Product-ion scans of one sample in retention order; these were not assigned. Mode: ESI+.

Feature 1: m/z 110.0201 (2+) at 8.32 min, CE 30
68.7146: 100
78.3150: 24
95.8613: 25
97.4233: 44
106.3530: 27
129.2303: 28
130.5981: 32

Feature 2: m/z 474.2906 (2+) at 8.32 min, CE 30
68.0121: 6
70.0655: 40
72.0812: 7
73.0289: 9
87.0441: 48
89.0597: 76
102.0675: 6
103.0389: 46
120.0805: 14
131.0703: 11
133.0858: 44
177.1119: 16
219.1492: 7
221.1380: 9
229.1548: 100
448.2585: 10
456.7730: 10
457.2736: 7

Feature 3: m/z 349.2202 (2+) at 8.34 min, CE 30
59.0497: 12
68.8556: 6
68.8593: 6
73.0289: 89
80.0548: 16
87.0442: 11
89.0598: 100
102.0675: 12
117.0544: 40
124.0804: 6
133.0858: 60
155.0991: 6
177.1122: 27
199.1248: 6
205.1067: 6
221.1390: 16
318.1967: 31
318.6971: 12

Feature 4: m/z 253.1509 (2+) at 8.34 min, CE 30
60.0813: 36
67.0547: 22
69.0703: 33
76.0219: 15
81.0701: 38
85.0286: 100
95.0855: 35
98.9842: 50
107.0856: 16
109.1012: 34
122.0271: 32
144.1022: 14
155.6042: 59
162.6121: 70
163.1134: 18
183.6355: 34
258.1711: 20
384.2743: 35

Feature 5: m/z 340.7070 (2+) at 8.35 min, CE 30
58.0420: 10
59.0497: 27
69.0612: 7
73.0289: 72
80.0548: 15
87.0442: 10
89.0597: 100
101.0598: 6
102.0675: 16
117.0546: 47
124.0807: 14
133.0858: 65
161.0812: 6
168.1066: 8
177.1124: 24
199.1248: 8
221.1385: 10
242.9587: 57

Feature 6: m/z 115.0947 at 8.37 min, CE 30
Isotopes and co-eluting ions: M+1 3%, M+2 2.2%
52.3667: 12
53.4840: 12
54.1495: 12
73.3825: 12
97.4253: 100
110.7211: 13

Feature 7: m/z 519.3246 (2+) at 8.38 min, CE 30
73.0288: 9
80.0548: 7
87.0441: 100
89.0597: 85
102.0673: 6
113.0595: 6
117.0909: 6
131.0702: 10
133.0858: 54
177.1119: 19
206.6309: 7
221.1380: 9
228.6440: 8
229.6516: 6
250.6569: 9
299.0615: 8
501.8049: 16
502.3164: 9

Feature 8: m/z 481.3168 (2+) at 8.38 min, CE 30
68.1489: 5
73.0289: 6
80.0547: 6
87.0441: 30
89.0597: 100
90.0631: 4
103.0392: 11
110.0711: 4
133.0859: 56
177.1121: 21
221.1384: 6
436.2801: 5
472.8039: 8
473.3059: 8
899.5413: 14
900.5382: 6
916.5671: 27
917.5694: 16

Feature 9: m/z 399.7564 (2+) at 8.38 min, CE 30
59.0498: 37
67.9797: 16
73.0287: 27
80.0546: 20
87.0441: 18
89.0597: 100
97.4269: 7
102.0677: 13
117.0909: 16
129.0546: 7
133.0858: 54
155.0990: 10
175.1324: 7
177.1120: 28
199.1251: 16
221.1386: 20
362.2203: 8
383.2648: 20

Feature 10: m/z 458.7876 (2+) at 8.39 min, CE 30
73.0288: 15
73.0652: 3
80.0547: 12
87.0441: 14
89.0597: 100
90.0629: 4
102.0674: 10
124.0806: 5
131.0701: 3
133.0858: 59
155.0989: 5
177.1120: 25
199.1250: 12
221.1383: 16
243.1514: 7
265.1645: 4
450.2743: 6
450.7766: 3

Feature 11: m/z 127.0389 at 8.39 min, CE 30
67.9724: 100
79.1462: 13
83.1985: 14
97.4279: 23

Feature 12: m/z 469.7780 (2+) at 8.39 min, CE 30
87.0441: 12
89.0597: 100
90.0630: 7
133.0857: 52
166.0899: 10
177.1121: 20
188.1028: 12
210.1160: 11
232.1292: 13
254.1417: 11
452.2802: 11
461.2654: 27
461.7669: 19
613.3419: 9
657.3672: 16
701.3933: 20
745.4193: 19
789.4459: 10

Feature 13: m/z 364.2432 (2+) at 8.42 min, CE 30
59.0497: 97
70.6077: 10
73.0289: 23
87.0443: 15
89.0598: 100
102.0673: 9
103.0753: 92
133.0858: 66
147.1014: 28
155.0991: 9
177.1116: 26
221.1385: 23
243.1539: 9
254.3963: 9
347.2173: 14
355.7298: 26
356.2306: 15
695.8174: 9

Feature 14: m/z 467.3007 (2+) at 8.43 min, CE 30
73.0288: 13
80.0546: 12
87.0441: 13
89.0597: 100
90.0630: 4
102.0675: 9
124.0806: 6
133.0858: 61
177.1120: 22
199.1250: 8
221.1384: 14
229.6516: 5
243.1514: 7
265.1645: 4
450.2740: 22
450.7760: 10
458.7876: 18
459.2891: 10

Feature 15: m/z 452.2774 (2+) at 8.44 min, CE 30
67.9998: 6
73.0289: 11
80.0547: 8
87.0441: 38
89.0597: 100
102.0676: 11
103.0389: 74
103.0755: 9
131.0702: 10
133.0858: 62
147.0652: 6
177.1119: 21
191.0915: 5
221.1387: 11
243.1503: 7
435.2504: 11
443.7639: 17
444.2638: 8

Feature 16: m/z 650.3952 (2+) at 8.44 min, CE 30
95.0494: 8
97.4212: 6
97.4281: 8
103.0387: 11
111.0441: 10
113.0598: 9
117.0548: 7
131.0701: 13
133.0858: 100
175.0965: 7
177.1120: 25
283.1755: 7
633.3693: 68
633.8706: 15
634.3757: 6
641.8808: 17
642.3853: 8
650.3965: 73

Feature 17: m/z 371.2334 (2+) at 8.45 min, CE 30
59.0497: 9
73.0289: 98
80.0547: 8
87.0441: 13
89.0598: 100
91.0574: 9
101.0595: 14
111.0439: 7
117.0545: 8
124.0806: 6
129.0549: 17
133.0859: 60
147.0652: 13
177.1125: 20
221.1382: 11
340.2092: 47
340.7108: 16
355.0699: 6

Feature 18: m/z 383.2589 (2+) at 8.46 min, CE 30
59.0498: 27
67.0547: 6
83.0494: 100
84.0526: 6
89.0598: 6
101.0596: 11
117.0908: 8
149.0234: 11
165.0907: 6
193.0495: 22
237.0759: 33
304.2120: 83
304.7138: 26
383.2601: 20
434.3115: 19
462.3066: 9
546.3633: 18
607.4198: 9

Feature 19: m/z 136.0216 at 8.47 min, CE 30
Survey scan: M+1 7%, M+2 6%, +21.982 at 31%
53.5329: 13
67.9207: 100
80.8994: 13
97.4240: 54
98.2963: 13
136.0215: 38

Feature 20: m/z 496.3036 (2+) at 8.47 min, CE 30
73.0288: 14
80.0548: 8
87.0441: 54
89.0597: 100
102.0673: 12
103.0389: 60
129.0545: 7
131.0704: 12
133.0857: 55
147.0651: 9
177.1121: 18
221.1389: 12
229.6525: 7
470.2737: 15
470.7726: 7
478.7847: 14
479.2866: 13
487.7943: 10

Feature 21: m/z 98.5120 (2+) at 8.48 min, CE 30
53.0392: 7
55.0548: 17
56.9428: 7
57.9352: 19
68.2276: 10
68.2316: 23
70.0657: 7
72.9376: 17
79.0544: 29
81.0701: 100
87.0041: 33
90.9479: 7
97.0095: 8
98.5122: 11
113.9639: 19
116.9947: 12
131.9738: 18
136.2243: 7

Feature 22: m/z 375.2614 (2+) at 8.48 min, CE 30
55.0549: 2
72.0813: 6
81.0700: 2
83.0494: 100
84.0527: 5
87.0442: 2
98.0964: 6
99.0805: 2
113.0596: 3
115.0755: 7
116.0705: 8
116.1069: 16
127.0752: 3
158.1177: 20
375.2620: 22
434.3123: 2
591.4223: 28
592.4245: 7

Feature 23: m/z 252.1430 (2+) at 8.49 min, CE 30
61.1264: 13
67.0546: 20
68.4928: 68
81.0700: 19
85.0285: 66
88.0394: 73
95.0854: 27
97.4262: 24
98.9841: 100
102.5787: 13
105.0698: 15
109.8331: 14
162.3203: 13
180.0861: 13
197.0875: 13
288.1754: 16

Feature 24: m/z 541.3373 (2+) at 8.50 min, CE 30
80.0546: 6
87.0441: 100
89.0598: 65
102.0674: 7
113.0598: 6
131.0700: 11
133.0858: 40
175.0962: 4
177.1121: 15
219.1223: 3
221.1381: 5
228.6444: 8
250.6568: 7
251.6641: 4
514.8104: 7
523.8195: 15
524.3215: 8
541.3371: 5

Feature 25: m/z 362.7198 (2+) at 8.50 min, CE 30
58.0419: 5
59.0498: 9
73.0289: 98
80.0547: 10
87.0442: 10
89.0598: 100
102.0675: 12
117.0545: 16
124.0804: 5
133.0858: 53
146.0941: 4
155.0992: 6
177.1122: 23
199.1256: 11
221.1382: 9
243.1507: 6
340.2095: 14
340.7119: 4

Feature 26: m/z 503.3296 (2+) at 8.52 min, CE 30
73.0288: 8
80.0548: 5
87.0442: 23
89.0597: 100
90.0630: 4
103.0389: 8
131.0701: 6
133.0859: 57
177.1121: 22
221.1393: 7
472.2881: 5
494.8177: 10
495.3197: 7
503.3236: 4
943.5665: 8
944.5644: 4
960.5970: 21
961.6009: 10

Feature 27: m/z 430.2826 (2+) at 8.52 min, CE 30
73.0288: 24
80.0547: 21
87.0442: 19
89.0597: 100
102.0676: 22
133.0859: 61
177.0546: 11
177.1122: 30
180.1019: 15
193.0497: 23
199.1246: 13
221.1383: 25
229.6517: 11
237.0757: 16
243.1521: 16
251.6646: 13
384.2351: 18
413.2558: 14

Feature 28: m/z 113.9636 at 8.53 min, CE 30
53.4681: 16
54.7484: 17
64.7786: 16
67.8942: 100
67.8982: 36
97.4258: 73

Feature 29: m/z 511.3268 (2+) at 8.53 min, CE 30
73.0289: 14
80.0547: 11
87.0441: 18
89.0598: 100
102.0674: 10
131.0699: 5
133.0859: 63
177.1121: 18
199.1248: 7
221.1386: 10
229.6512: 6
243.1514: 7
472.2876: 5
480.8002: 7
494.3005: 10
494.8040: 6
502.8138: 13
503.3163: 10

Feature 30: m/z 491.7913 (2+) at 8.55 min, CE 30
87.0441: 18
89.0597: 100
97.4220: 8
99.5597: 16
133.0859: 57
177.1127: 21
188.1030: 10
210.1158: 8
232.1296: 13
254.1428: 8
482.8015: 10
483.2769: 25
483.7790: 14
657.3657: 9
701.3936: 12
745.4175: 18
789.4427: 13
833.4689: 8

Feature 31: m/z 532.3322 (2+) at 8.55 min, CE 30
87.0441: 100
89.0597: 81
97.4237: 5
101.0596: 76
103.0387: 15
117.0909: 5
129.0545: 5
131.0703: 11
133.0858: 48
177.1121: 14
199.1259: 5
219.1230: 8
457.2641: 7
514.7985: 8
515.3069: 22
523.3134: 10
523.8170: 6
532.3361: 37

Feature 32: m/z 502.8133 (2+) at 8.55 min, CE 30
73.0288: 14
73.0651: 4
80.0547: 8
87.0441: 24
89.0597: 100
101.0597: 12
102.0677: 6
103.0388: 10
124.0807: 4
131.0700: 4
133.0858: 58
155.0988: 5
177.1120: 25
199.1252: 10
221.1384: 14
229.6521: 3
243.1511: 6
494.8126: 3

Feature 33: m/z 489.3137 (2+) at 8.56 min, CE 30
73.0288: 12
80.0547: 11
87.0441: 15
89.0597: 100
102.0674: 9
124.0805: 5
133.0858: 62
177.1120: 22
199.1250: 6
221.1383: 12
229.6517: 6
243.1514: 7
251.6646: 5
265.1644: 4
472.2875: 17
472.7891: 8
480.8004: 19
481.3024: 9

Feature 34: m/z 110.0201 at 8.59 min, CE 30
56.8708: 14
58.5790: 12
67.9631: 100
85.1160: 13
97.4243: 57

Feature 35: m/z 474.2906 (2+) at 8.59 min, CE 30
67.9534: 14
73.0289: 12
80.0548: 11
87.0442: 40
89.0598: 100
97.4256: 8
102.0672: 10
103.0389: 76
103.0753: 7
131.0703: 11
133.0858: 66
147.0652: 8
177.1119: 20
221.1387: 14
243.1515: 7
457.2665: 7
457.7639: 6
465.7763: 11

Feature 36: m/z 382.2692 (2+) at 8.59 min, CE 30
55.0548: 2
72.0813: 6
83.0494: 100
84.0525: 3
87.0441: 3
88.0757: 2
98.0964: 4
115.0753: 6
116.0708: 6
116.1069: 12
127.0753: 4
158.1176: 16
193.0492: 2
304.2121: 3
382.2697: 17
605.4374: 17
606.4362: 11

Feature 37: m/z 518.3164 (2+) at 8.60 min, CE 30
73.0289: 13
80.0545: 9
87.0441: 47
89.0597: 100
97.4268: 7
102.0673: 10
103.0389: 60
131.0703: 12
133.0858: 58
147.0649: 11
177.1121: 20
191.0918: 10
221.1376: 13
251.6646: 8
492.2882: 9
500.7986: 24
501.2986: 14
509.8032: 10

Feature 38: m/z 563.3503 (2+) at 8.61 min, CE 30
80.0547: 5
87.0441: 100
89.0597: 78
97.4261: 5
102.0676: 5
113.0597: 6
117.0910: 5
131.0699: 9
133.0857: 48
177.1122: 15
221.1389: 6
228.6432: 5
250.6566: 8
272.6701: 5
536.8284: 7
545.8308: 9
546.3359: 5
563.3504: 12

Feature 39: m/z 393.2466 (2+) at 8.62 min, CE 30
67.9109: 15
73.0288: 100
73.0652: 5
80.0546: 11
87.0440: 12
89.0597: 100
102.0674: 7
117.0545: 7
124.0806: 5
133.0857: 51
177.1121: 23
199.1246: 7
205.1070: 6
221.1382: 14
243.1510: 6
362.2223: 38
362.7227: 16
370.7346: 7

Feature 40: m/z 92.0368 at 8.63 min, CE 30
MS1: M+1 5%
52.0188: 60
53.8342: 33
67.3197: 31
82.3372: 31
83.1971: 33
89.0021: 100

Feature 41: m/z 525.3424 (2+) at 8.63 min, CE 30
73.0289: 4
87.0441: 29
89.0598: 100
103.0389: 10
117.0902: 3
131.0702: 7
133.0858: 58
134.0892: 4
175.0960: 4
177.1121: 24
221.1379: 6
516.8313: 17
517.3336: 6
525.3441: 12
987.5974: 9
988.5803: 3
1004.6185: 25
1005.6239: 12

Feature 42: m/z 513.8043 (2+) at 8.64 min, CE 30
87.0441: 15
89.0598: 100
90.0630: 10
133.0858: 56
134.0889: 9
177.1121: 17
188.1028: 13
210.1163: 13
232.1292: 14
254.1426: 10
505.2919: 24
505.7937: 11
657.3671: 9
701.3912: 10
745.4177: 14
789.4459: 18
833.4693: 13
877.4960: 9

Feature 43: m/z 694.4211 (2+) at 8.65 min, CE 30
97.4272: 8
111.0441: 12
113.0596: 6
131.0701: 11
133.0858: 100
155.0701: 10
177.1123: 32
195.1226: 8
199.0964: 6
239.1486: 9
283.1754: 7
327.2016: 7
655.3847: 6
677.3964: 46
677.8984: 21
685.9088: 34
686.4107: 12
694.4188: 27

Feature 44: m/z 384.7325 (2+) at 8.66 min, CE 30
58.0420: 6
59.0498: 10
73.0289: 100
80.0548: 18
87.0443: 13
89.0598: 97
102.0676: 15
117.0545: 12
124.0807: 6
133.0859: 54
146.0938: 5
155.0989: 5
177.1121: 22
199.1247: 10
221.1382: 11
243.1514: 5
362.2214: 9
362.7240: 5

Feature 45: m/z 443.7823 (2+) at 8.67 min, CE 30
68.9911: 6
73.0288: 20
73.0651: 5
80.0546: 12
87.0441: 13
89.0597: 100
102.0674: 13
117.0909: 28
133.0858: 58
155.0987: 9
175.1323: 12
177.1121: 27
195.1225: 7
199.1253: 14
221.1379: 15
243.1519: 6
253.1651: 7
427.2892: 31

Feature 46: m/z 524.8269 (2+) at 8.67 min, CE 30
73.0289: 13
80.0547: 9
87.0441: 23
89.0597: 100
102.0677: 6
103.0389: 7
124.0806: 5
131.0705: 4
133.0858: 61
177.1121: 25
199.1246: 8
221.1384: 13
229.6525: 5
243.1510: 7
251.6646: 3
265.1648: 4
516.3120: 3
516.8296: 4

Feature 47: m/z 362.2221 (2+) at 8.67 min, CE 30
58.0420: 7
73.0288: 26
80.0546: 17
87.0440: 13
89.0597: 100
102.0675: 13
124.0809: 7
133.0858: 58
151.0755: 31
155.0989: 9
177.1122: 25
199.1251: 10
221.1394: 10
231.0320: 35
247.1326: 10
265.1436: 6
327.0909: 8
345.1004: 25

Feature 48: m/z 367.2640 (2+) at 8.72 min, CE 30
55.0548: 2
67.8529: 5
72.0812: 8
81.0701: 3
83.0493: 100
84.0526: 4
98.0963: 5
99.0804: 2
113.0597: 2
115.0754: 7
116.0707: 7
116.1069: 15
127.0753: 4
158.1175: 18
170.1539: 3
367.2644: 16
575.4263: 26
576.4301: 9

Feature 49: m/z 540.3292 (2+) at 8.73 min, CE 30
80.0548: 10
87.0441: 56
89.0597: 100
102.0674: 9
103.0389: 66
109.0572: 6
131.0703: 13
133.0858: 58
147.0650: 12
177.1121: 21
221.1389: 10
229.6516: 7
251.6645: 8
514.2987: 10
522.8113: 19
523.3104: 8
531.8179: 11
540.3313: 10

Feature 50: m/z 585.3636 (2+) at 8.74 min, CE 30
87.0441: 100
89.0597: 71
102.0673: 6
113.0595: 5
124.0806: 5
131.0703: 11
133.0858: 52
177.1120: 19
221.1384: 5
228.6445: 7
250.6564: 9
251.6643: 6
272.6698: 5
273.6770: 6
558.8389: 9
567.8481: 13
568.3482: 5
585.3682: 10

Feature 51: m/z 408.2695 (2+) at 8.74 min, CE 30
59.0497: 67
73.0289: 13
80.0546: 10
87.0442: 14
89.0597: 100
103.0752: 56
124.0808: 10
133.0858: 50
134.0886: 7
147.1015: 22
177.1119: 12
214.6462: 11
221.1383: 15
236.6591: 8
354.2770: 6
399.7565: 22
400.2574: 6
408.2731: 8

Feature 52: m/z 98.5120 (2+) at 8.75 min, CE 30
53.0392: 7
55.0547: 16
57.9354: 26
69.6275: 15
70.0657: 17
71.0496: 8
72.9374: 19
79.0545: 30
81.0700: 100
87.0040: 30
88.0039: 7
90.9479: 8
96.0093: 10
97.0095: 8
113.9636: 24
131.9740: 17
140.9059: 7

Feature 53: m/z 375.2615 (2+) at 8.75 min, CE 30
59.0498: 5
67.8756: 11
72.0812: 8
83.0494: 100
84.0529: 6
89.0598: 13
97.4264: 6
98.0966: 6
115.0755: 7
116.0706: 7
116.1068: 18
117.0545: 12
127.0756: 5
133.0861: 6
158.1178: 19
375.2612: 24
591.4207: 23
592.4214: 9

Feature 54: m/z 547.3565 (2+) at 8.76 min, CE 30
80.0547: 4
87.0442: 24
89.0598: 100
90.0633: 4
102.0677: 3
103.0391: 7
131.0703: 6
133.0859: 59
175.0963: 4
177.1121: 21
199.1255: 6
221.1385: 11
538.8441: 11
539.3429: 6
547.3560: 13
1031.6165: 6
1048.6471: 18
1049.6510: 9

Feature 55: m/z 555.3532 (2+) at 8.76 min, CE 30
80.0547: 10
87.0442: 24
89.0598: 100
102.0676: 10
131.0702: 5
133.0859: 71
177.1121: 26
199.1253: 7
221.1388: 16
229.6515: 8
243.1519: 7
251.6647: 8
516.3142: 7
524.8264: 12
538.3271: 8
546.8415: 19
547.3420: 9
555.3577: 7

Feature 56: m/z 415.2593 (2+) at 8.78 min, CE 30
59.0497: 6
67.9790: 7
73.0288: 98
80.0548: 13
87.0441: 16
89.0597: 100
97.4244: 5
102.0675: 12
117.0546: 9
124.0810: 7
133.0858: 58
146.0935: 5
177.1120: 23
199.1253: 8
221.1385: 13
384.2354: 25
384.7378: 9
392.7478: 12

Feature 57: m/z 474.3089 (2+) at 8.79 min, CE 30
67.8435: 13
73.0288: 22
80.0546: 15
87.0441: 19
89.0597: 100
102.0675: 16
133.0858: 61
177.1119: 28
193.0495: 40
199.1251: 12
207.6384: 11
221.1383: 24
229.6515: 13
237.0757: 83
243.1516: 17
251.6650: 13
457.2850: 9
465.7951: 15

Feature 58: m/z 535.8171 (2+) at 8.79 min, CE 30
87.0439: 20
89.0597: 100
90.0629: 8
97.4238: 19
99.5598: 8
133.0856: 54
177.1120: 24
180.1017: 9
232.1293: 10
237.0754: 9
299.0616: 14
527.3074: 22
527.8093: 9
535.8196: 10
745.4161: 10
789.4407: 16
833.4671: 11
877.5032: 12

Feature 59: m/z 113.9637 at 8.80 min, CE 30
53.2824: 13
53.3948: 14
59.0842: 12
59.3673: 12
59.4231: 15
68.1319: 100
71.5298: 14
72.6085: 14
97.4236: 47
103.0502: 14

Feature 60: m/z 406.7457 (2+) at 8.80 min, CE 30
58.0420: 5
59.0498: 7
67.9811: 6
67.9852: 6
73.0288: 99
80.0547: 17
87.0440: 15
89.0597: 100
102.0675: 14
117.0544: 14
124.0805: 11
133.0858: 53
155.0991: 6
177.1120: 24
199.1249: 13
221.1385: 18
228.1467: 7
384.2350: 11

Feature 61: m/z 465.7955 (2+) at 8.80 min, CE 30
67.8748: 36
73.0287: 21
80.0547: 11
87.0440: 24
89.0597: 100
97.4261: 17
102.0675: 9
110.0712: 19
131.0704: 8
133.0858: 62
156.0765: 9
177.1117: 25
199.1252: 11
221.1384: 21
243.1510: 14
410.2309: 8
412.2866: 20
420.2855: 12

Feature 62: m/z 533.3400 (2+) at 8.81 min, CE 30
80.0547: 9
87.0441: 16
89.0598: 100
102.0675: 8
124.0807: 4
133.0859: 62
177.1121: 22
199.1252: 6
221.1384: 13
229.6518: 7
243.1514: 7
251.6648: 6
265.1647: 4
516.3131: 11
516.8146: 4
524.8273: 22
525.3286: 12
533.3416: 5

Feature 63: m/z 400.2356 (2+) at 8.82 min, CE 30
59.0498: 34
67.8545: 19
67.8586: 16
73.0289: 100
87.0442: 65
89.0598: 87
97.4263: 17
103.0389: 56
103.0754: 13
117.0546: 73
131.0699: 12
133.0858: 56
177.1124: 22
199.1248: 8
221.1387: 9
369.2121: 17
377.7253: 11
382.7179: 10

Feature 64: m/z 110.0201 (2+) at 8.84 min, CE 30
59.9845: 89
66.6706: 80
70.9262: 100
86.5487: 83
96.1019: 72
97.4273: 70
217.0417: 75

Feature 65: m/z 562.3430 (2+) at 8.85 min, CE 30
80.0547: 7
87.0441: 49
89.0597: 100
102.0676: 7
103.0389: 65
131.0700: 12
133.0858: 63
147.0649: 13
177.1120: 20
207.6387: 8
221.1387: 11
229.6517: 8
243.1510: 7
251.6641: 9
544.8237: 21
545.3225: 15
553.8334: 10
562.3433: 21

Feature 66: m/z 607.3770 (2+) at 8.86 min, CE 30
87.0442: 100
89.0597: 75
97.4229: 7
102.0677: 7
113.0597: 7
117.0911: 6
131.0702: 11
133.0859: 54
175.0960: 5
177.1123: 20
221.1388: 8
228.6443: 6
229.6519: 6
250.6578: 8
359.1595: 6
580.8562: 18
589.8541: 11
598.3693: 5

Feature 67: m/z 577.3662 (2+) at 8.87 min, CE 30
80.0547: 9
87.0441: 22
89.0597: 100
102.0675: 8
124.0807: 5
133.0858: 70
177.1122: 23
199.1252: 8
207.6383: 5
221.1385: 12
229.6523: 10
243.1517: 6
251.6647: 8
546.8416: 8
560.3423: 7
568.8528: 20
569.3571: 9
577.3716: 9

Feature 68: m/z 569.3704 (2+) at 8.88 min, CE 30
80.0548: 5
87.0441: 26
89.0598: 100
90.0629: 4
102.0677: 4
103.0391: 6
117.0909: 4
131.0703: 5
133.0859: 65
175.0963: 4
177.1121: 26
199.1248: 5
221.1386: 12
243.1516: 4
283.1748: 4
560.8571: 11
569.3718: 10
1092.6696: 12

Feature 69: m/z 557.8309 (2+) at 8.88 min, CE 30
87.0441: 14
89.0598: 100
90.0629: 9
133.0859: 64
177.1122: 23
188.1028: 10
210.1169: 8
232.1299: 13
254.1419: 9
548.8447: 10
549.3173: 23
549.8183: 12
557.8316: 18
789.4429: 15
833.4691: 15
877.5071: 13
921.5248: 12
965.5509: 10

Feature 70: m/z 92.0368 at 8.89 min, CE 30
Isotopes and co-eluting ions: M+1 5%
52.0188: 82
59.9308: 25
89.0021: 100

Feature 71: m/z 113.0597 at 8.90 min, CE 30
61.5850: 51
69.1136: 80
69.1168: 100
84.8554: 51
97.4227: 84

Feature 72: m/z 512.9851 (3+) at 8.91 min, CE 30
111.0440: 11
113.0596: 9
133.0859: 100
134.0891: 7
137.0597: 10
155.0703: 6
177.1122: 30
195.1224: 10
239.1491: 11
283.1756: 9
327.2012: 6
371.2266: 7
415.2537: 7
495.9589: 31
496.2928: 25
501.6324: 11
501.9725: 6
663.8917: 6

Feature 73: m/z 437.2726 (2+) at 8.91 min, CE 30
67.8364: 13
73.0288: 100
80.0547: 13
87.0441: 14
89.0597: 88
97.4239: 6
102.0673: 11
117.0545: 6
124.0807: 11
133.0858: 54
177.1119: 19
221.1384: 13
243.1515: 7
406.2477: 22
406.7507: 8
414.7605: 16
415.2611: 6
428.7615: 6

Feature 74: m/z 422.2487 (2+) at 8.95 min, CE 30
59.0498: 25
69.5070: 6
73.0288: 100
87.0442: 49
89.0597: 88
103.0388: 43
103.0751: 6
117.0544: 47
131.0698: 8
133.0858: 49
147.0650: 7
161.0808: 8
177.1121: 17
221.1386: 8
391.2259: 19
391.7250: 9
399.7376: 9
404.7293: 15

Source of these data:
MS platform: Thermo Scientific Q Exactive Plus
